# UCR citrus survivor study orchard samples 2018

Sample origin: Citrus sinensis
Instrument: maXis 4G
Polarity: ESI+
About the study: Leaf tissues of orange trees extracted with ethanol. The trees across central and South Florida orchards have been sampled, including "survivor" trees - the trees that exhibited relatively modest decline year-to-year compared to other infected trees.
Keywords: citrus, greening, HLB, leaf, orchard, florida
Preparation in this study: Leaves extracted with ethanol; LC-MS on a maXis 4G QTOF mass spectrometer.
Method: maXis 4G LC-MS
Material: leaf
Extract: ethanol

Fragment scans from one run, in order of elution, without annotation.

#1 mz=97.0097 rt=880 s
|| n || Product m/z || abundance ||
|| 1 || 77.9997 || 7 ||
|| 2 || 87.0029 || 24 ||
|| 3 || 88.0042 || 22 ||
|| 4 || 89.9480 || 10 ||
|| 5 || 97.0099 || 100 ||

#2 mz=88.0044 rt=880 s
|| n || Product m/z || abundance ||
|| 1 || 77.9998 || 100 ||
|| 2 || 81.9372 || 22 ||
|| 3 || 82.9984 || 28 ||
|| 4 || 85.0075 || 53 ||
|| 5 || 86.0042 || 70 ||
|| 6 || 88.0015 || 23 ||

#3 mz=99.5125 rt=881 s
|| n || Product m/z || abundance ||
|| 1 || 77.9993 || 8 ||
|| 2 || 78.9997 || 44 ||
|| 3 || 79.0187 || 8 ||
|| 4 || 79.9960 || 13 ||
|| 5 || 80.9951 || 12 ||
|| 6 || 83.9972 || 9 ||
|| 7 || 84.9956 || 18 ||
|| 8 || 87.0032 || 46 ||
|| 9 || 88.0048 || 84 ||
|| 10 || 89.0017 || 27 ||
|| 11 || 90.9500 || 7 ||
|| 12 || 91.0008 || 7 ||
|| 13 || 92.1006 || 5 ||
|| 14 || 96.0083 || 12 ||
|| 15 || 97.0098 || 100 ||
|| 16 || 98.0066 || 49 ||

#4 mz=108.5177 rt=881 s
|| n || Product m/z || abundance ||
|| 1 || 77.9994 || 47 ||
|| 2 || 78.9994 || 2 ||
|| 3 || 81.9366 || 7 ||
|| 4 || 82.9958 || 12 ||
|| 5 || 85.0070 || 3 ||
|| 6 || 85.9439 || 2 ||
|| 7 || 86.0065 || 7 ||
|| 8 || 86.0222 || 2 ||
|| 9 || 87.0044 || 100 ||
|| 10 || 90.9456 || 5 ||
|| 11 || 95.0114 || 9 ||
|| 12 || 96.0098 || 47 ||
|| 13 || 96.9995 || 5 ||
|| 14 || 98.0117 || 9 ||
|| 15 || 99.0132 || 5 ||
|| 16 || 99.9469 || 9 ||
|| 17 || 105.0144 || 2 ||
|| 18 || 106.0158 || 3 ||
|| 19 || 106.0517 || 2 ||

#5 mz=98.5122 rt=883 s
|| n || Product m/z || abundance ||
|| 1 || 77.9988 || 19 ||
|| 2 || 82.9949 || 17 ||
|| 3 || 83.9963 || 6 ||
|| 4 || 87.0041 || 100 ||
|| 5 || 88.0047 || 43 ||
|| 6 || 89.9421 || 10 ||
|| 7 || 90.9484 || 6 ||
|| 8 || 93.0043 || 8 ||
|| 9 || 96.0106 || 93 ||
|| 10 || 97.0103 || 12 ||

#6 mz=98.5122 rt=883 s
|| n || Product m/z || abundance ||
|| 1 || 77.9997 || 21 ||
|| 2 || 84.9431 || 3 ||
|| 3 || 87.0044 || 100 ||
|| 4 || 87.9338 || 6 ||
|| 5 || 88.0039 || 21 ||
|| 6 || 88.9353 || 4 ||
|| 7 || 89.0063 || 4 ||
|| 8 || 94.9337 || 4 ||
|| 9 || 96.0087 || 65 ||
|| 10 || 97.0098 || 22 ||

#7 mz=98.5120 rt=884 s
|| n || Product m/z || abundance ||
|| 1 || 76.9349 || 4 ||
|| 2 || 77.9976 || 30 ||
|| 3 || 81.9370 || 3 ||
|| 4 || 82.9960 || 6 ||
|| 5 || 84.9606 || 4 ||
|| 6 || 87.0036 || 100 ||
|| 7 || 88.0044 || 10 ||
|| 8 || 93.0004 || 2 ||
|| 9 || 95.0103 || 4 ||
|| 10 || 96.0097 || 51 ||
|| 11 || 97.0093 || 19 ||

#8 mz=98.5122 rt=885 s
|| n || Product m/z || abundance ||
|| 1 || 76.9822 || 2 ||
|| 2 || 77.9990 || 30 ||
|| 3 || 78.9983 || 2 ||
|| 4 || 82.9972 || 5 ||
|| 5 || 86.0060 || 4 ||
|| 6 || 87.0037 || 100 ||
|| 7 || 88.0031 || 4 ||
|| 8 || 96.0099 || 59 ||
|| 9 || 97.0090 || 9 ||

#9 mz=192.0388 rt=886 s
|| n || Product m/z || abundance ||
|| 1 || 108.9556 || 18 ||
|| 2 || 110.9959 || 15 ||
|| 3 || 123.9651 || 27 ||
|| 4 || 128.9497 || 15 ||
|| 5 || 131.0458 || 14 ||
|| 6 || 133.9606 || 22 ||
|| 7 || 140.9526 || 18 ||
|| 8 || 149.9530 || 38 ||
|| 9 || 150.0172 || 23 ||
|| 10 || 160.0167 || 51 ||
|| 11 || 167.0429 || 18 ||
|| 12 || 167.9694 || 18 ||
|| 13 || 168.0145 || 15 ||
|| 14 || 168.9188 || 14 ||
|| 15 || 170.0396 || 14 ||
|| 16 || 172.0258 || 100 ||
|| 17 || 176.0371 || 16 ||
|| 18 || 183.0335 || 15 ||
|| 19 || 183.0825 || 21 ||
|| 20 || 185.0550 || 20 ||
|| 21 || 188.0468 || 18 ||
|| 22 || 189.0631 || 16 ||

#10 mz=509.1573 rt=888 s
|| n || Product m/z || abundance ||
|| 1 || 227.0687 || 3 ||
|| 2 || 229.0874 || 2 ||
|| 3 || 243.0703 || 3 ||
|| 4 || 251.0679 || 48 ||
|| 5 || 252.0718 || 9 ||
|| 6 || 259.0977 || 4 ||
|| 7 || 269.0785 || 3 ||
|| 8 || 280.1330 || 3 ||
|| 9 || 281.0789 || 100 ||
|| 10 || 282.0826 || 15 ||
|| 11 || 283.0840 || 2 ||
|| 12 || 290.0802 || 3 ||
|| 13 || 299.0865 || 14 ||
|| 14 || 300.0880 || 3 ||
|| 15 || 386.1096 || 4 ||
|| 16 || 401.1156 || 6 ||

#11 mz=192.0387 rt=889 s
|| n || Product m/z || abundance ||
|| 1 || 123.9663 || 60 ||
|| 2 || 128.9521 || 87 ||
|| 3 || 129.0126 || 31 ||
|| 4 || 131.0499 || 48 ||
|| 5 || 135.0451 || 44 ||
|| 6 || 137.9748 || 31 ||
|| 7 || 139.9828 || 39 ||
|| 8 || 142.0069 || 46 ||
|| 9 || 144.9865 || 36 ||
|| 10 || 146.9635 || 32 ||
|| 11 || 150.9573 || 38 ||
|| 12 || 151.9396 || 53 ||
|| 13 || 152.0616 || 29 ||
|| 14 || 161.0331 || 41 ||
|| 15 || 161.2003 || 37 ||
|| 16 || 168.0345 || 39 ||
|| 17 || 169.0482 || 32 ||
|| 18 || 170.9917 || 31 ||
|| 19 || 172.0261 || 100 ||
|| 20 || 186.9343 || 28 ||
|| 21 || 187.0116 || 36 ||
|| 22 || 192.0376 || 69 ||

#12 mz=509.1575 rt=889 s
|| n || Product m/z || abundance ||
|| 1 || 213.0565 || 2 ||
|| 2 || 229.0860 || 2 ||
|| 3 || 251.0694 || 35 ||
|| 4 || 252.0722 || 6 ||
|| 5 || 269.0780 || 6 ||
|| 6 || 281.0795 || 100 ||
|| 7 || 282.0815 || 17 ||
|| 8 || 299.0896 || 12 ||
|| 9 || 300.0948 || 2 ||
|| 10 || 386.1085 || 4 ||
|| 11 || 401.1105 || 2 ||

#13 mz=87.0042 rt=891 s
|| n || Product m/z || abundance ||
|| 1 || 77.0010 || 76 ||
|| 2 || 78.0010 || 100 ||
|| 3 || 87.0010 || 58 ||

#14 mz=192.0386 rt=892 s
|| n || Product m/z || abundance ||
|| 1 || 113.9617 || 15 ||
|| 2 || 128.0195 || 13 ||
|| 3 || 128.9534 || 54 ||
|| 4 || 131.9770 || 12 ||
|| 5 || 135.0436 || 22 ||
|| 6 || 143.0855 || 17 ||
|| 7 || 146.9604 || 49 ||
|| 8 || 151.0095 || 15 ||
|| 9 || 151.9488 || 14 ||
|| 10 || 159.0192 || 17 ||
|| 11 || 160.0189 || 18 ||
|| 12 || 163.0277 || 29 ||
|| 13 || 167.9787 || 21 ||
|| 14 || 168.0333 || 13 ||
|| 15 || 171.0379 || 14 ||
|| 16 || 172.0263 || 100 ||
|| 17 || 176.9724 || 15 ||
|| 18 || 177.0453 || 13 ||
|| 19 || 181.0326 || 48 ||
|| 20 || 185.0575 || 37 ||
|| 21 || 189.0571 || 13 ||
|| 22 || 192.0372 || 39 ||

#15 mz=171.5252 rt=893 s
|| n || Product m/z || abundance ||
|| 1 || 88.9527 || 40 ||
|| 2 || 88.9793 || 31 ||
|| 3 || 89.9373 || 30 ||
|| 4 || 90.9067 || 30 ||
|| 5 || 128.9516 || 55 ||
|| 6 || 130.0080 || 53 ||
|| 7 || 131.9319 || 30 ||
|| 8 || 132.0035 || 87 ||
|| 9 || 134.9801 || 33 ||
|| 10 || 140.0088 || 30 ||
|| 11 || 145.0747 || 37 ||
|| 12 || 147.9698 || 88 ||
|| 13 || 147.9989 || 39 ||
|| 14 || 148.0151 || 60 ||
|| 15 || 149.9375 || 34 ||
|| 16 || 150.0160 || 81 ||
|| 17 || 160.0163 || 100 ||
|| 18 || 161.0337 || 45 ||
|| 19 || 161.1750 || 33 ||
|| 20 || 165.9980 || 34 ||
|| 21 || 168.0420 || 62 ||
|| 22 || 169.0233 || 33 ||

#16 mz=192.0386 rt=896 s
|| n || Product m/z || abundance ||
|| 1 || 96.9677 || 17 ||
|| 2 || 105.0734 || 14 ||
|| 3 || 113.9711 || 15 ||
|| 4 || 123.9658 || 29 ||
|| 5 || 128.9295 || 15 ||
|| 6 || 128.9510 || 78 ||
|| 7 || 131.0875 || 22 ||
|| 8 || 149.0467 || 15 ||
|| 9 || 151.0119 || 25 ||
|| 10 || 159.0225 || 15 ||
|| 11 || 159.0445 || 18 ||
|| 12 || 160.0167 || 40 ||
|| 13 || 161.0643 || 16 ||
|| 14 || 164.9847 || 21 ||
|| 15 || 167.9774 || 16 ||
|| 16 || 172.0280 || 100 ||
|| 17 || 175.0395 || 45 ||
|| 18 || 181.0282 || 53 ||
|| 19 || 185.0596 || 55 ||
|| 20 || 189.9834 || 14 ||
|| 21 || 190.0326 || 24 ||
|| 22 || 190.0673 || 19 ||

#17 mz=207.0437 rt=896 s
|| n || Product m/z || abundance ||
|| 1 || 84.9600 || 100 ||
|| 2 || 112.9619 || 37 ||
|| 3 || 119.0487 || 34 ||
|| 4 || 125.9863 || 75 ||
|| 5 || 128.9557 || 39 ||
|| 6 || 128.9864 || 28 ||
|| 7 || 130.9556 || 26 ||
|| 8 || 155.0070 || 30 ||
|| 9 || 157.9891 || 28 ||
|| 10 || 163.0696 || 26 ||
|| 11 || 164.0033 || 31 ||
|| 12 || 167.9582 || 26 ||
|| 13 || 175.0242 || 35 ||
|| 14 || 175.9725 || 29 ||
|| 15 || 183.0464 || 31 ||
|| 16 || 185.0594 || 46 ||
|| 17 || 187.0328 || 84 ||
|| 18 || 188.0463 || 28 ||
|| 19 || 191.0585 || 31 ||
|| 20 || 193.0977 || 32 ||
|| 21 || 205.0549 || 33 ||
|| 22 || 207.0437 || 35 ||

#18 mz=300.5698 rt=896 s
|| n || Product m/z || abundance ||
|| 1 || 147.0442 || 13 ||
|| 2 || 166.9417 || 10 ||
|| 3 || 175.0392 || 100 ||
|| 4 || 185.0599 || 22 ||
|| 5 || 187.0389 || 11 ||
|| 6 || 190.8723 || 17 ||
|| 7 || 213.0535 || 65 ||
|| 8 || 214.0601 || 25 ||
|| 9 || 220.8674 || 13 ||
|| 10 || 229.0784 || 13 ||
|| 11 || 231.1017 || 97 ||
|| 12 || 232.1060 || 32 ||
|| 13 || 243.0614 || 16 ||
|| 14 || 254.8944 || 10 ||
|| 15 || 260.0362 || 13 ||
|| 16 || 275.0707 || 13 ||
|| 17 || 281.0782 || 24 ||
|| 18 || 287.0771 || 21 ||
|| 19 || 288.0042 || 11 ||
|| 20 || 288.0768 || 12 ||
|| 21 || 289.0616 || 16 ||
|| 22 || 290.0805 || 22 ||

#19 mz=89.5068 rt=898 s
|| n || Product m/z || abundance ||
|| 1 || 77.0022 || 9 ||
|| 2 || 77.9988 || 41 ||
|| 3 || 78.9650 || 6 ||
|| 4 || 79.9354 || 4 ||
|| 5 || 81.9368 || 42 ||
|| 6 || 82.9970 || 17 ||
|| 7 || 86.0080 || 18 ||
|| 8 || 87.0037 || 100 ||
|| 9 || 87.0596 || 6 ||

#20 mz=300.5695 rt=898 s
|| n || Product m/z || abundance ||
|| 1 || 147.0445 || 13 ||
|| 2 || 172.8635 || 9 ||
|| 3 || 175.0391 || 100 ||
|| 4 || 176.0425 || 9 ||
|| 5 || 185.0605 || 15 ||
|| 6 || 187.0381 || 11 ||
|| 7 || 213.0541 || 100 ||
|| 8 || 214.0580 || 9 ||
|| 9 || 228.0785 || 18 ||
|| 10 || 229.0872 || 14 ||
|| 11 || 230.0895 || 13 ||
|| 12 || 231.1019 || 59 ||
|| 13 || 243.0632 || 8 ||
|| 14 || 257.0501 || 12 ||
|| 15 || 259.0968 || 12 ||
|| 16 || 266.0554 || 16 ||
|| 17 || 275.0576 || 10 ||
|| 18 || 281.0782 || 11 ||
|| 19 || 286.0092 || 13 ||
|| 20 || 287.0852 || 12 ||
|| 21 || 289.0556 || 9 ||
|| 22 || 290.0813 || 12 ||

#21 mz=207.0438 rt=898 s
|| n || Product m/z || abundance ||
|| 1 || 81.0688 || 20 ||
|| 2 || 84.9586 || 80 ||
|| 3 || 113.9678 || 27 ||
|| 4 || 121.1012 || 67 ||
|| 5 || 125.0043 || 23 ||
|| 6 || 125.9871 || 25 ||
|| 7 || 128.9488 || 27 ||
|| 8 || 139.9917 || 24 ||
|| 9 || 140.9891 || 22 ||
|| 10 || 141.9866 || 26 ||
|| 11 || 143.9794 || 28 ||
|| 12 || 150.9593 || 25 ||
|| 13 || 163.9381 || 28 ||
|| 14 || 173.0315 || 25 ||
|| 15 || 182.0517 || 21 ||
|| 16 || 185.0569 || 100 ||
|| 17 || 186.0652 || 53 ||
|| 18 || 187.0334 || 25 ||
|| 19 || 195.0513 || 30 ||
|| 20 || 200.0481 || 40 ||
|| 21 || 205.0481 || 87 ||
|| 22 || 205.1941 || 85 ||

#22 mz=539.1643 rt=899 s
|| n || Product m/z || abundance ||
|| 1 || 213.0549 || 3 ||
|| 2 || 229.0858 || 3 ||
|| 3 || 243.0653 || 3 ||
|| 4 || 281.0793 || 100 ||
|| 5 || 282.0819 || 12 ||
|| 6 || 299.0898 || 13 ||
|| 7 || 300.0938 || 2 ||
|| 8 || 313.0416 || 3 ||
|| 9 || 349.0627 || 2 ||
|| 10 || 539.1681 || 9 ||

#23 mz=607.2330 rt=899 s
|| n || Product m/z || abundance ||
|| 1 || 125.0584 || 4 ||
|| 2 || 187.0391 || 4 ||
|| 3 || 211.0726 || 3 ||
|| 4 || 213.0540 || 7 ||
|| 5 || 214.0628 || 3 ||
|| 6 || 226.0642 || 3 ||
|| 7 || 227.0678 || 3 ||
|| 8 || 229.0839 || 6 ||
|| 9 || 243.0668 || 6 ||
|| 10 || 244.1745 || 4 ||
|| 11 || 281.0799 || 9 ||
|| 12 || 303.0531 || 3 ||
|| 13 || 345.2445 || 17 ||
|| 14 || 346.2426 || 18 ||
|| 15 || 349.1418 || 100 ||
|| 16 || 350.1422 || 24 ||
|| 17 || 377.1086 || 4 ||
|| 18 || 380.1104 || 3 ||
|| 19 || 386.1120 || 13 ||
|| 20 || 395.1119 || 5 ||
|| 21 || 491.1467 || 18 ||
|| 22 || 492.1462 || 4 ||

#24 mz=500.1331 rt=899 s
|| n || Product m/z || abundance ||
|| 1 || 213.0529 || 24 ||
|| 2 || 228.0743 || 8 ||
|| 3 || 229.0857 || 57 ||
|| 4 || 230.0898 || 7 ||
|| 5 || 243.0661 || 54 ||
|| 6 || 245.1154 || 8 ||
|| 7 || 256.0446 || 7 ||
|| 8 || 259.0967 || 52 ||
|| 9 || 260.0993 || 9 ||
|| 10 || 266.0680 || 7 ||
|| 11 || 271.0528 || 7 ||
|| 12 || 280.0566 || 8 ||
|| 13 || 286.0118 || 6 ||
|| 14 || 288.0104 || 13 ||
|| 15 || 302.9954 || 17 ||
|| 16 || 370.0910 || 7 ||
|| 17 || 384.0982 || 8 ||
|| 18 || 385.0916 || 100 ||
|| 19 || 386.0934 || 27 ||
|| 20 || 394.0975 || 28 ||
|| 21 || 395.0978 || 16 ||
|| 22 || 500.1281 || 14 ||

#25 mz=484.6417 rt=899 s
|| n || Product m/z || abundance ||
|| 1 || 175.0387 || 7 ||
|| 2 || 213.0549 || 22 ||
|| 3 || 227.0716 || 3 ||
|| 4 || 229.0868 || 56 ||
|| 5 || 230.0905 || 4 ||
|| 6 || 253.0735 || 3 ||
|| 7 || 256.0453 || 3 ||
|| 8 || 259.0966 || 100 ||
|| 9 || 260.0994 || 10 ||
|| 10 || 265.0531 || 3 ||
|| 11 || 276.9781 || 3 ||
|| 12 || 283.0022 || 4 ||
|| 13 || 284.9859 || 3 ||
|| 14 || 286.0131 || 3 ||
|| 15 || 288.0059 || 3 ||
|| 16 || 301.0189 || 4 ||
|| 17 || 302.9964 || 5 ||
|| 18 || 369.0837 || 5 ||
|| 19 || 370.0850 || 40 ||
|| 20 || 371.0874 || 6 ||
|| 21 || 379.0904 || 19 ||
|| 22 || 380.0948 || 4 ||

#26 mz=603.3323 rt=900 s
|| n || Product m/z || abundance ||
|| 1 || 81.0306 || 6 ||
|| 2 || 125.0568 || 11 ||
|| 3 || 183.0968 || 3 ||
|| 4 || 185.0594 || 4 ||
|| 5 || 213.0545 || 59 ||
|| 6 || 214.0574 || 9 ||
|| 7 || 215.0589 || 3 ||
|| 8 || 228.0772 || 23 ||
|| 9 || 229.0854 || 8 ||
|| 10 || 243.0645 || 8 ||
|| 11 || 243.1729 || 24 ||
|| 12 || 248.0589 || 4 ||
|| 13 || 267.0318 || 5 ||
|| 14 || 281.0787 || 15 ||
|| 15 || 285.0407 || 4 ||
|| 16 || 345.2402 || 100 ||
|| 17 || 346.2434 || 23 ||
|| 18 || 349.1405 || 45 ||
|| 19 || 374.0104 || 11 ||
|| 20 || 386.1100 || 13 ||
|| 21 || 491.1409 || 15 ||
|| 22 || 492.1402 || 4 ||

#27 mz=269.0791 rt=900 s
|| n || Product m/z || abundance ||
|| 1 || 115.0616 || 10 ||
|| 2 || 125.9695 || 9 ||
|| 3 || 129.0675 || 13 ||
|| 4 || 140.0271 || 11 ||
|| 5 || 155.0829 || 11 ||
|| 6 || 167.0316 || 11 ||
|| 7 || 169.0631 || 14 ||
|| 8 || 182.0328 || 18 ||
|| 9 || 185.0609 || 26 ||
|| 10 || 195.0414 || 11 ||
|| 11 || 199.0210 || 11 ||
|| 12 || 204.0002 || 10 ||
|| 13 || 228.0764 || 10 ||
|| 14 || 229.0885 || 31 ||
|| 15 || 230.8973 || 10 ||
|| 16 || 243.0694 || 18 ||
|| 17 || 243.9660 || 9 ||
|| 18 || 248.0583 || 18 ||
|| 19 || 257.0642 || 90 ||
|| 20 || 266.0689 || 100 ||
|| 21 || 266.9160 || 20 ||
|| 22 || 267.0943 || 11 ||

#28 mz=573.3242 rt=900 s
|| n || Product m/z || abundance ||
|| 1 || 81.0308 || 3 ||
|| 2 || 125.0580 || 8 ||
|| 3 || 183.0979 || 3 ||
|| 4 || 185.0608 || 3 ||
|| 5 || 213.0554 || 16 ||
|| 6 || 214.0576 || 3 ||
|| 7 || 228.0793 || 2 ||
|| 8 || 243.1727 || 20 ||
|| 9 || 244.1734 || 3 ||
|| 10 || 251.0694 || 2 ||
|| 11 || 261.1831 || 2 ||
|| 12 || 345.0284 || 2 ||
|| 13 || 345.2405 || 100 ||
|| 14 || 346.0089 || 3 ||
|| 15 || 346.2469 || 19 ||
|| 16 || 349.1415 || 40 ||
|| 17 || 350.1448 || 5 ||
|| 18 || 361.0595 || 3 ||
|| 19 || 364.0217 || 4 ||
|| 20 || 379.0655 || 2 ||

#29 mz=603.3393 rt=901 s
|| n || Product m/z || abundance ||
|| 1 || 81.0319 || 7 ||
|| 2 || 125.0583 || 8 ||
|| 3 || 183.0998 || 7 ||
|| 4 || 185.0612 || 3 ||
|| 5 || 213.0556 || 34 ||
|| 6 || 214.0599 || 5 ||
|| 7 || 228.0801 || 16 ||
|| 8 || 229.0879 || 7 ||
|| 9 || 243.1731 || 27 ||
|| 10 || 258.0904 || 4 ||
|| 11 || 281.0819 || 8 ||
|| 12 || 345.2429 || 100 ||
|| 13 || 346.2465 || 20 ||
|| 14 || 349.1442 || 35 ||
|| 15 || 350.1471 || 3 ||
|| 16 || 374.0120 || 15 ||
|| 17 || 375.0127 || 4 ||
|| 18 || 381.0919 || 3 ||
|| 19 || 386.1116 || 9 ||
|| 20 || 395.1161 || 3 ||
|| 21 || 486.1288 || 3 ||
|| 22 || 491.1469 || 14 ||

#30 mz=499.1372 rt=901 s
|| n || Product m/z || abundance ||
|| 1 || 211.0747 || 7 ||
|| 2 || 213.0545 || 8 ||
|| 3 || 229.0875 || 38 ||
|| 4 || 243.0678 || 33 ||
|| 5 || 244.0706 || 8 ||
|| 6 || 257.0710 || 6 ||
|| 7 || 259.0984 || 47 ||
|| 8 || 260.0991 || 8 ||
|| 9 || 267.0980 || 9 ||
|| 10 || 268.0975 || 8 ||
|| 11 || 271.0574 || 5 ||
|| 12 || 284.9866 || 13 ||
|| 13 || 286.0175 || 8 ||
|| 14 || 286.9985 || 6 ||
|| 15 || 289.0649 || 6 ||
|| 16 || 302.9983 || 7 ||
|| 17 || 384.0948 || 6 ||
|| 18 || 385.0925 || 100 ||
|| 19 || 386.0927 || 16 ||
|| 20 || 393.1033 || 8 ||
|| 21 || 394.0999 || 51 ||
|| 22 || 395.1011 || 8 ||
